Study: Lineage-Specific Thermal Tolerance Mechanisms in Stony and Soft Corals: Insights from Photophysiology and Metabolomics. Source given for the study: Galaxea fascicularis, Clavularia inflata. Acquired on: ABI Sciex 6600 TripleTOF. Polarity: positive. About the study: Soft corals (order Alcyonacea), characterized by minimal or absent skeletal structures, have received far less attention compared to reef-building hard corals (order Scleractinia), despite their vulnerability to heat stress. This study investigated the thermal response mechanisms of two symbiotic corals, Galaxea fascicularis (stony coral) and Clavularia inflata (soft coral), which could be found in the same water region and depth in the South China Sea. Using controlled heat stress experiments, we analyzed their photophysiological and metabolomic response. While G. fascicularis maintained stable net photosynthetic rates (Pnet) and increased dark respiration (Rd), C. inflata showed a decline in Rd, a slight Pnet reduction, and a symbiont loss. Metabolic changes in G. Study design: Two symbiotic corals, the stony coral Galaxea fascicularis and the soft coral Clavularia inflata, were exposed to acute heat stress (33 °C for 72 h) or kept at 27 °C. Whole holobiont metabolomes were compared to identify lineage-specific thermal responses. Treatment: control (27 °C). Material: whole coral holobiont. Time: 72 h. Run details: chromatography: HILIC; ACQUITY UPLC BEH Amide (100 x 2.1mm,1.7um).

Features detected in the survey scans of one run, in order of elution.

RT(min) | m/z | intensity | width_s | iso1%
1.41 | 317.211 | 1.5e7 | 8 | 23
1.41 | 335.222 | 1.2e7 | 11 | 23
1.41 | 207.124 | 1.6e6 | 57 | -
1.41 | 569.385 | 1.3e6 | 11 | -
1.41 | 559.393 | 1.2e6 | 5 | -
1.42 | 571.401 | 1.1e7 | 13 | 19
1.42 | 975.587 | 6.3e6 | 38 | 44
1.42 | 163.098 | 4.3e6 | 100 | -
1.42 | 554.493 | 3.9e6 | 7 | 37
1.42 | 812.293 | 2.9e6 | 71 | -
1.42 | 316.321 | 1.8e6 | 5 | -
1.42 | 163.123 | 1.6e6 | 40 | -
1.42 | 656.547 | 1.5e6 | 4 | -
1.43 | 572.504 | 1.0e7 | 7 | 48
1.43 | 734.557 | 9.5e6 | 7 | 48
1.43 | 972.568 | 8.9e6 | 34 | -
1.43 | 752.559 | 4.8e6 | 34 | -
1.43 | 774.549 | 4.0e6 | 7 | 54
1.43 | 173.082 | 2.7e6 | 87 | -
1.43 | 533.372 | 2.2e6 | 14 | -
1.43 | 149.107 | 1.3e6 | 24 | -
1.43 | 190.134 | 1.2e6 | 14 | -
1.43 | 587.375 | 1.0e6 | 7 | -
1.44 | 949.571 | 5.0e6 | 28 | 89
1.44 | 947.556 | 3.8e6 | 29 | -
1.44 | 198.103 | 1.4e6 | 30 | -
1.44 | 179.093 | 1.0e6 | 11 | -
1.46 | 175.087 | 3.8e6 | 14 | -
1.46 | 140.107 | 2.7e6 | 104 | -
1.46 | 319.114 | 2.3e6 | 11 | -
1.46 | 415.135 | 2.1e6 | 30 | -
1.46 | 519.356 | 1.6e6 | 14 | -
1.46 | 289.180 | 1.4e6 | 20 | -
1.46 | 534.400 | 1.4e6 | 11 | -
1.46 | 380.280 | 1.3e6 | 5 | -
1.46 | 732.542 | 1.3e6 | 5 | -
1.47 | 161.082 | 3.6e6 | 100 | -
1.47 | 213.113 | 2.5e6 | 94 | -
1.47 | 570.488 | 2.2e6 | 7 | 44
1.47 | 199.098 | 2.2e6 | 78 | -
1.47 | 540.478 | 1.9e6 | 7 | -
1.47 | 333.206 | 1.6e6 | 10 | -
1.47 | 560.503 | 1.5e6 | 4 | -
1.47 | 229.082 | 1.0e6 | 11 | -
1.48 | 377.305 | 1.5e7 | 6 | 29
1.48 | 395.316 | 1.4e7 | 6 | 28
1.48 | 948.567 | 9.5e6 | 30 | -
1.48 | 88.514 | 4.4e6 | 6 | -
1.48 | 556.382 | 2.7e6 | 10 | 30
1.48 | 359.295 | 2.3e6 | 6 | -
1.48 | 738.550 | 1.9e6 | 8 | -
1.48 | 928.542 | 1.6e6 | 18 | -
1.48 | 191.154 | 1.4e6 | 27 | -
1.48 | 226.109 | 1.4e6 | 51 | -
1.49 | 720.541 | 8.6e6 | 7 | 43
1.49 | 558.488 | 6.7e6 | 7 | 39
1.49 | 946.552 | 6.3e6 | 30 | -
1.49 | 760.533 | 3.2e6 | 7 | 39
1.49 | 587.320 | 2.7e6 | 7 | 43
1.49 | 953.522 | 2.3e6 | 35 | -
1.49 | 951.508 | 1.6e6 | 33 | -
1.49 | 705.225 | 1.5e6 | 44 | -
1.49 | 658.246 | 1.3e6 | 13 | -
1.49 | 376.321 | 1.2e6 | 7 | -
1.49 | 224.093 | 1.1e6 | 22 | -
1.50 | 403.284 | 1.3e7 | 7 | 26
1.50 | 582.364 | 4.8e6 | 7 | 33
1.50 | 384.274 | 2.4e6 | 5 | -
1.50 | 329.248 | 1.6e6 | 5 | -
1.50 | 385.274 | 1.5e6 | 6 | -
1.50 | 333.326 | 1.3e6 | 10 | -
1.50 | 195.102 | 1.2e6 | 3 | -
1.50 | 547.327 | 1.2e6 | 6 | -
1.50 | 98.984 | 1.0e6 | 7 | -
1.51 | 478.329 | 6.6e6 | 13 | 27
1.51 | 588.414 | 5.5e6 | 8 | 71
1.51 | 375.214 | 5.1e6 | 9 | 23
1.51 | 370.259 | 4.7e6 | 6 | 22
1.51 | 160.087 | 3.4e6 | 93 | -
1.51 | 174.103 | 3.2e6 | 95 | -
1.51 | 311.237 | 2.7e6 | 9 | -
1.51 | 123.067 | 2.4e6 | 62 | -
1.51 | 172.087 | 2.4e6 | 89 | -
1.51 | 189.114 | 2.4e6 | 96 | -
1.51 | 158.071 | 1.7e6 | 89 | -
1.51 | 165.077 | 1.2e6 | 7 | -
1.51 | 527.323 | 1.1e6 | 7 | -
1.52 | 96.956 | 2.3e6 | 23 | -
1.52 | 951.586 | 2.1e6 | 27 | 80
1.52 | 344.228 | 2.1e6 | 8 | -
1.52 | 956.574 | 1.6e6 | 24 | -
1.52 | 563.204 | 1.6e6 | 28 | -
1.52 | 236.165 | 1.1e6 | 10 | -
1.53 | 327.202 | 1.3e6 | 7 | -
1.53 | 423.287 | 1.2e6 | 3 | -
1.54 | 406.353 | 4.7e6 | 8 | 26
1.54 | 201.113 | 1.9e6 | 84 | -
1.54 | 140.082 | 1.5e6 | 40 | -
1.54 | 175.123 | 1.4e6 | 53 | -
1.54 | 112.051 | 1.1e6 | 24 | -
